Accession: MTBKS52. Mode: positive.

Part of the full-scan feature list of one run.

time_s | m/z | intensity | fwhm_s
1080 | 139.000 | 2.8e1 | 4
1080 | 236.946 | 2.7e1 | 4
1080 | 206.435 | 2.2e1 | 4
1080 | 136.465 | 2.1e1 | 7
1080 | 249.381 | 1.1e1 | 8
1080 | 628.631 | 1.0e1 | 4
1080 | 117.967 | 1.5e1 | 6
1081 | 210.934 | 4.3e1 | 2
1081 | 134.478 | 2.6e1 | 4
1081 | 451.777 | 3.6e1 | 6
1081 | 137.976 | 1.9e1 | 3
1081 | 604.626 | 1.7e1 | 6
1082 | 143.961 | 4.9e1 | 4
1082 | 112.017 | 3.3e1 | 8
1082 | 380.792 | 1.2e1 | 3
1082 | 263.871 | 3.4e1 | 4
1082 | 484.763 | 2.0e1 | 4
1083 | 171.995 | 6.3e1 | 7
1083 | 386.829 | 4.2e1 | 6
1083 | 156.981 | 3.4e1 | 6
1083 | 318.797 | 3.1e1 | 3
1083 | 131.973 | 2.3e1 | 10
1083 | 115.973 | 4.4e1 | 3
1084 | 206.934 | 1.4e1 | 3
1084 | 415.750 | 4.1e1 | 8
1084 | 632.633 | 1.7e1 | 6
1085 | 100.506 | 2.4e1 | 7
1085 | 134.474 | 1.9e1 | 4
1085 | 127.458 | 9.4e0 | 6
1085 | 244.864 | 2.0e1 | 3
1085 | 136.465 | 1.4e1 | 6
1085 | 406.777 | 1.1e1 | 4
1086 | 186.965 | 8.2e1 | 2
1086 | 339.835 | 1.7e1 | 6
1086 | 387.826 | 1.9e1 | 5
1086 | 133.980 | 1.4e1 | 3
1087 | 145.940 | 3.1e1 | 4
1087 | 332.869 | 1.1e1 | 6
1088 | 173.958 | 9.1e0 | 4
1088 | 414.739 | 5.2e1 | 7
